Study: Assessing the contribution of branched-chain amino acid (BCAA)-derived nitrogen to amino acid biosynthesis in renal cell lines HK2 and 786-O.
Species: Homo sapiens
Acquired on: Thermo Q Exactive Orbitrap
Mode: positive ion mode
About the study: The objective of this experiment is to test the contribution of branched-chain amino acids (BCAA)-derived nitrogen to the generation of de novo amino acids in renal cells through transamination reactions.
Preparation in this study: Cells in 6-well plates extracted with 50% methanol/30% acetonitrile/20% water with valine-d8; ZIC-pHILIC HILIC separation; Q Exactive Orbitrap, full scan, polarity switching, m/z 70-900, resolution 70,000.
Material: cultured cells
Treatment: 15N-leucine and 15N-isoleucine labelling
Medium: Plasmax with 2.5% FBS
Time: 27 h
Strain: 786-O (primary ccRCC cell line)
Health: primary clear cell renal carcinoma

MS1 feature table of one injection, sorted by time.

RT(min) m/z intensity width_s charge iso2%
17.60 298.921 3.5e5 16 - -
17.60 640.831 2.5e5 8 - -
17.60 620.822 1.7e5 9 - -
17.60 334.863 1.6e5 19 - -
17.60 315.905 1.6e5 14 - -
17.63 128.936 9.7e5 8 - -
17.63 710.819 5.5e5 14 - -
17.63 652.764 5.3e5 10 - -
17.63 608.774 4.3e5 10 - -
17.63 714.765 4.2e5 10 - -
17.63 128.915 4.2e5 12 - -
17.63 674.746 3.6e5 9 - -
17.63 139.017 3.6e5 8 - -
17.63 736.746 2.5e5 10 - -
17.63 144.944 2.3e5 17 - -
17.63 274.957 2.0e5 14 - -
17.65 502.811 1.0e6 12 - -
17.65 608.800 7.9e5 13 - -
17.65 546.801 6.4e5 10 - -
17.65 692.783 5.8e5 10 - -
17.65 630.782 5.8e5 10 - -
17.65 436.840 5.5e5 10 - -
17.65 128.962 4.7e5 23 - -
17.65 398.845 2.9e5 8 - -
17.65 226.936 2.6e5 29 - -
17.65 651.822 2.6e5 8 - -
17.65 484.894 8.5e4 18 - -
17.65 628.838 8.5e4 12 - -
17.67 732.801 8.7e5 13 1 -
17.67 626.837 7.4e5 13 - -
17.67 144.932 4.3e5 16 - -
17.67 398.871 2.2e5 14 - -
17.67 544.855 2.0e5 12 - -
17.67 646.756 1.9e5 10 - -
17.67 243.119 1.6e5 27 - -
17.69 330.875 8.0e5 13 - -
17.69 98.984 5.7e5 13 - -
17.69 374.866 4.8e5 10 - -
17.69 458.873 4.8e5 13 - -
17.69 664.793 4.3e5 13 - -
17.69 128.966 4.2e5 18 - -
17.69 602.793 3.8e5 11 - -
17.69 518.786 3.7e5 10 - -
17.69 584.756 3.6e5 10 - -
17.69 624.774 2.5e5 10 - -
17.69 668.737 2.3e5 9 - -
17.69 464.817 1.7e5 12 - -
17.69 144.974 1.5e5 11 - -
17.69 588.819 1.5e5 8 - -
17.69 624.748 1.5e5 6 - -
17.69 690.719 1.4e5 6 - -
17.69 442.835 1.4e5 10 - -
17.71 478.792 7.2e5 11 - -
17.71 434.829 7.1e5 11 - -
17.71 580.811 5.4e5 11 - -
17.71 518.811 5.2e5 11 - -
17.71 374.891 4.7e5 13 - -
17.71 540.793 3.4e5 10 - -
17.71 686.774 3.4e5 9 - -
17.71 324.859 3.1e5 14 - -
17.71 80.954 3.0e5 17 - -
17.71 562.775 2.4e5 11 - -
17.71 748.774 2.3e5 11 - -
17.71 122.945 2.0e5 15 - -
17.71 270.899 2.0e5 14 - -
17.71 543.860 1.8e5 8 - -
17.71 452.814 1.7e5 8 - -
17.71 708.756 1.4e5 10 - -
17.71 730.739 1.4e5 8 - -
17.71 370.868 1.0e5 9 - -
17.73 412.821 1.0e6 11 - -
17.73 328.865 9.3e5 13 - -
17.73 412.847 8.7e5 11 - -
17.73 558.829 7.8e5 11 - -
17.73 456.811 6.2e5 11 - -
17.73 496.829 5.8e5 11 - -
17.73 202.891 5.7e5 12 - -
17.73 642.811 3.1e5 11 - -
17.73 352.845 2.5e5 12 - -
17.73 374.826 2.4e5 10 - -
17.73 474.848 1.9e5 11 - -
17.73 414.819 1.7e5 6 - -
17.73 560.827 1.5e5 6 - -
17.73 498.828 1.5e5 8 - -
17.73 480.791 1.5e5 8 - -
17.73 201.109 1.4e5 28 - -
17.73 482.855 1.3e5 10 - -
17.73 230.907 1.3e5 8 - -
17.73 226.910 1.2e5 15 - -
17.73 128.972 1.2e5 14 - -
17.75 268.863 7.8e5 13 - -
17.75 322.831 5.0e5 13 - -
17.75 388.802 3.4e5 13 - -
17.75 366.821 3.2e5 12 - -
17.75 240.886 2.8e5 12 - -
17.75 726.793 2.4e5 11 - -
17.75 428.821 2.3e5 10 - -
17.75 596.785 2.2e5 9 - -
17.75 344.839 1.9e5 11 - -
17.75 680.765 1.8e5 10 - -
17.75 512.803 1.7e5 12 - -
17.75 618.766 1.5e5 5 - -
17.75 430.822 1.3e5 12 - -
17.75 242.878 1.3e5 13 - -
17.75 582.808 1.1e5 8 - -
17.78 144.933 5.3e5 13 - -
17.78 284.875 5.2e5 13 - -
17.78 244.883 3.7e5 13 - -
17.78 428.795 2.5e5 12 - -
17.78 494.766 2.4e5 9 - -
17.78 574.803 2.2e5 12 - -
17.78 284.837 2.1e5 10 - -
17.78 450.803 1.9e5 12 - -
17.78 346.849 1.7e5 13 - -
17.78 390.865 1.3e5 5 - -
17.78 260.857 1.3e5 10 - -
17.78 472.784 1.3e5 10 - -
17.78 330.863 1.2e5 12 - -
17.78 258.887 1.2e5 13 - -
17.78 324.829 1.1e5 8 - -
17.78 640.748 1.1e5 8 - -
17.78 600.729 9.6e4 8 - -
17.78 520.809 9.0e4 8 - -
17.78 406.804 8.6e4 10 - -
17.78 243.947 8.3e4 22 - -
17.80 282.839 1.0e6 12 - -
17.80 88.075 7.0e5 18 - -
17.80 112.112 3.2e5 432 - -
17.80 390.830 2.1e5 14 - -
17.82 284.866 4.9e5 17 - -
17.82 366.960 4.9e5 30 - -
17.82 228.006 4.3e5 46 - -
17.82 216.867 3.4e5 13 - -
17.82 96.927 3.0e5 17 - -
17.82 234.869 1.5e5 16 - -
17.82 306.883 1.2e5 13 - -
17.82 185.953 1.1e5 12 - -
17.82 340.833 9.9e4 14 - -
17.84 218.895 6.7e5 19 - -
17.84 96.957 3.3e5 74 - -
17.84 178.873 2.6e5 13 - -
17.84 180.903 1.8e5 19 - -
17.84 219.929 1.8e5 18 - -
17.84 300.840 1.6e5 12 - -
17.84 144.935 1.3e5 12 - -
17.84 152.923 1.0e5 9 - -
17.84 202.885 8.5e4 14 - -
17.84 153.957 8.5e4 18 - -
17.84 394.351 8.1e4 69 - -
17.86 129.138 8.8e5 440 - -
17.86 178.902 2.9e5 21 - -
17.86 156.945 9.8e4 13 - -
17.88 98.984 7.8e5 11 - -
17.88 368.957 2.0e5 20 - -
17.88 137.071 1.0e5 107 - -
17.90 255.062 1.0e5 15 - -
17.93 243.980 7.6e5 23 - -
17.93 232.040 6.2e5 80 - -
17.93 364.963 5.0e5 30 - -
17.93 198.922 3.0e5 21 - -
17.93 218.186 1.4e5 31 - -
17.93 245.978 1.1e5 20 - -
17.93 182.948 1.0e5 58 - -
17.93 231.099 8.8e4 17 - -
17.95 421.172 8.5e4 61 - -
17.97 251.054 3.5e5 73 - -
17.97 288.006 1.2e5 15 - -
17.97 326.208 1.2e5 38 - -
17.97 139.050 8.7e4 8 - -
17.99 277.094 4.5e5 32 - -
17.99 252.048 3.8e5 59 - -
17.99 332.161 1.9e5 76 - -
18.10 184.073 1.2e5 144 - -
18.10 179.010 9.0e4 43 - -
18.12 136.075 9.6e5 14 - -
18.12 233.914 3.2e5 137 - -
18.12 203.223 2.6e5 209 - -
18.12 272.032 1.6e5 54 - -
18.16 388.226 1.1e5 78 - -
18.16 304.263 8.7e4 27 - -
18.18 98.984 8.4e5 38 - -
18.20 199.179 8.4e4 31 - -
18.24 570.845 8.2e4 12 - -
18.33 122.006 8.8e4 65 - -
18.37 199.179 8.9e4 16 - -
18.37 329.024 8.3e4 50 - -
18.39 158.173 8.5e4 41 - -
18.39 304.265 8.1e4 28 - -
18.56 150.127 8.6e4 53 - -
18.60 136.075 9.8e5 35 - -
18.60 101.115 9.0e4 120 - -
18.67 618.944 1.4e5 10 - -
18.69 199.179 8.7e4 29 - -
18.71 158.165 3.1e5 80 - -
18.71 709.789 1.0e5 13 - -
18.71 619.070 1.0e5 19 - -
18.76 304.265 8.8e4 13 - -
18.76 621.940 8.2e4 10 - -
18.78 710.787 8.3e4 43 - -
18.80 98.984 9.4e5 27 - -
18.80 414.849 1.3e5 86 - -
18.82 189.123 8.7e4 133 - -
18.87 212.126 9.8e4 21 - -
18.89 710.218 9.5e4 37 - -
18.91 132.076 1.9e5 12 - -
18.91 316.283 1.3e5 134 - -
18.93 304.262 9.0e4 48 - -
18.93 209.068 8.1e4 144 - -
18.97 124.041 8.1e4 51 - -
18.99 91.054 9.4e4 17 - -
19.04 88.075 9.9e5 77 - -
19.04 212.104 1.5e5 77 - -
19.06 98.984 9.3e5 10 - -
19.06 621.317 9.5e4 17 - -
19.12 711.072 9.3e4 13 - -
19.17 244.154 1.1e5 255 - -
19.23 98.984 8.6e5 18 - -
19.23 123.040 7.3e5 202 - -
19.23 147.162 3.4e5 212 - -
19.23 212.105 1.7e5 63 - -
19.23 127.074 8.9e4 33 - -
19.23 329.024 8.2e4 80 - -
19.25 304.265 1.0e5 58 - -
19.27 157.028 2.5e5 196 - -
19.27 327.027 9.3e4 68 - -
19.34 130.142 8.5e4 200 - -
19.36 212.063 1.2e5 8 - -
19.36 271.143 8.6e4 35 - -
19.38 110.060 8.6e4 52 - -
19.45 88.075 9.6e5 57 1 -
19.45 164.066 6.3e5 209 - -
19.45 166.064 1.1e5 201 - -
19.49 199.179 9.1e4 34 - -
19.51 304.233 9.5e4 104 - -
19.51 326.991 8.9e4 106 - -
19.51 202.107 8.7e4 78 - -
19.53 212.127 1.3e5 44 - -
19.55 710.644 8.2e4 22 - -
19.64 618.818 8.7e4 19 - -
19.64 710.786 8.0e4 17 - -
19.66 709.931 1.1e5 14 - -
19.70 98.984 8.6e5 18 - -
19.70 212.084 1.9e5 94 - -
19.70 212.060 9.0e4 34 - -
19.75 154.058 9.0e4 53 - -
19.77 136.075 1.1e6 66 - -
19.77 143.010 9.1e4 45 - -
19.79 199.179 8.2e4 6 - -
19.81 153.091 1.0e5 157 - -
19.81 333.282 8.0e4 85 - -
19.83 212.105 1.7e5 30 - -
19.83 304.265 1.0e5 26 - -
19.86 199.179 8.2e4 5 - -
19.88 280.163 1.1e5 159 - -
19.88 212.080 8.3e4 22 - -
19.92 160.180 2.6e5 204 - -
19.92 197.016 1.0e5 155 - -
19.92 185.116 8.1e4 19 - -
19.94 212.086 1.6e5 10 - -
19.94 165.067 8.1e4 117 - -
20.05 618.820 1.1e5 12 - -
20.07 223.050 1.6e5 177 - -
20.09 88.075 9.3e5 49 1 -
20.09 98.984 8.9e5 34 - -
20.09 102.127 6.6e5 201 - -
20.09 329.024 9.1e4 32 - -
20.09 199.179 8.4e4 31 - -
20.12 143.039 8.4e5 103 1 -
20.14 302.146 8.0e4 116 - -
20.16 202.068 1.4e5 136 - -
20.18 302.868 8.9e4 34 - -
20.18 129.091 8.9e4 83 - -
20.27 136.075 1.1e6 21 - -
20.27 147.168 6.0e5 223 - -
20.27 159.007 1.0e5 137 - -
20.27 102.013 8.2e4 112 - -
20.29 166.046 1.5e5 173 - -
20.29 212.127 1.1e5 35 - -
20.33 114.055 9.0e4 221 - -
20.35 162.076 8.2e4 189 - -
20.37 348.027 1.8e5 283 - -
20.39 98.984 8.1e5 5 - -
20.39 332.278 3.2e5 167 - -
20.39 120.023 1.7e5 80 - -
20.42 306.253 2.8e5 268 - -
20.42 201.175 8.1e4 42 - -
20.44 136.075 1.1e6 23 - -
20.44 212.103 1.9e5 90 - -
20.44 140.021 1.4e5 187 - -
20.44 124.097 1.3e5 177 - -
20.44 124.041 9.9e4 87 - -
20.44 327.027 8.6e4 58 - -
20.46 171.959 1.1e5 36 - -
20.46 127.075 9.3e4 17 - -
20.48 212.062 1.4e5 46 - -
20.48 329.024 8.3e4 24 - -
20.52 143.039 9.7e5 80 - -
20.52 98.984 9.2e5 8 - -
20.52 289.227 1.2e5 207 - -
20.57 119.039 2.9e5 135 - -
20.57 166.974 8.3e4 106 - -
20.59 217.069 9.6e4 64 - -
20.59 212.109 8.1e4 34 - -
20.61 98.984 8.3e5 14 - -
20.61 181.028 1.4e5 174 - -
20.61 167.012 1.0e5 136 - -
20.63 215.163 1.7e5 240 - -
20.65 462.145 2.2e5 244 1 -
20.65 275.103 1.2e5 98 - -
20.65 212.066 8.5e4 18 - -
20.67 216.066 8.1e5 112 - -
20.67 376.059 9.2e4 94 - -
20.70 116.002 1.7e5 182 - -
20.70 79.021 1.6e5 244 - -
20.76 193.094 2.2e5 68 - -
20.78 140.997 2.7e5 183 - -
20.78 143.106 1.6e5 284 - -
20.78 124.041 8.4e4 28 - -
20.78 304.936 8.1e4 103 - -
20.80 372.065 3.1e5 150 - -
20.80 236.896 1.3e5 123 - -
20.80 125.038 1.1e5 200 - -
20.80 145.018 8.1e4 103 - -
20.82 374.062 3.0e5 165 - -
20.85 136.075 1.0e6 9 - -
20.85 212.125 1.2e5 40 - -
20.85 304.229 1.1e5 250 - -
20.85 270.147 9.0e4 17 - -
20.87 236.072 2.7e5 111 - -
20.87 284.196 2.6e5 133 - -
20.87 445.164 1.1e5 39 - -
20.89 134.081 1.1e5 216 - -
20.89 227.127 9.3e4 244 - -
20.93 236.112 5.3e5 257 - -
20.93 177.112 1.3e5 249 - -
20.93 127.074 8.4e4 63 - -
20.93 173.117 8.4e4 127 - -
20.95 182.023 7.3e5 211 - -
20.95 139.050 1.5e5 183 - -
20.95 212.108 1.0e5 27 - -
20.95 169.122 9.3e4 220 - -
20.98 212.985 1.0e5 138 - -
21.00 235.080 4.8e5 99 - -
21.00 141.051 2.0e5 182 - -
21.00 245.185 8.7e4 13 - -
21.02 136.075 1.0e6 8 - -
21.02 88.112 4.4e5 281 - -
21.02 118.086 1.2e5 224 - -
21.06 159.065 2.6e5 281 - -
21.06 304.265 1.2e5 83 - -
21.06 187.144 8.8e4 156 - -
21.06 304.233 8.7e4 89 - -
21.06 197.117 8.4e4 73 - -
21.10 212.086 1.9e5 90 - -
21.10 212.081 8.8e4 27 - -
21.13 136.075 1.1e6 178 - -
21.13 88.075 9.7e5 45 - -
21.13 122.081 1.8e5 213 - -
21.13 256.058 1.2e5 133 - -
21.13 209.068 8.1e4 57 - -
21.15 213.094 1.8e5 178 - -
21.15 168.068 1.0e5 28 - -
21.17 212.105 2.5e5 88 - -
21.17 215.094 1.6e5 118 - -
21.17 212.064 1.4e5 28 - -
21.17 327.027 1.1e5 28 - -
21.17 188.091 8.5e4 71 - -
21.17 339.263 8.2e4 18 - -
21.17 189.073 7.9e4 89 - -
21.19 212.084 2.2e5 138 - -
21.19 173.081 1.8e5 164 - -
21.19 570.455 1.8e5 13 1 -
21.19 260.185 1.4e5 40 - -
21.19 556.440 1.3e5 13 - -
21.21 232.190 5.7e5 35 - -
21.21 526.430 2.6e5 17 1 -
21.21 329.024 1.1e5 23 - -
21.21 201.159 1.0e5 81 - -
21.21 614.481 9.2e4 15 - -
21.21 164.091 8.2e4 142 - -
21.21 156.076 8.1e4 44 - -
21.23 214.098 2.7e5 198 - -
21.23 343.294 1.2e5 14 - -
21.23 584.471 9.6e4 8 - -
21.23 212.164 8.9e4 31 - -
21.23 272.185 8.2e4 154 - -
21.25 482.403 3.7e5 13 1 -
21.25 468.388 2.2e5 15 1 -
21.25 254.173 2.0e5 30 - -
21.25 540.445 1.6e5 17 - -
21.25 127.111 1.4e5 204 - -
21.25 406.221 1.0e5 23 - -
21.25 307.189 8.2e4 33 - -
21.25 428.203 8.0e4 17 - -
21.27 260.221 5.5e5 21 - -
21.27 251.175 4.0e5 45 1 -
21.27 424.362 3.3e5 12 1 -
21.27 496.419 2.0e5 12 1 -
21.27 271.201 1.0e5 26 - -
21.30 438.377 4.5e5 14 1 -
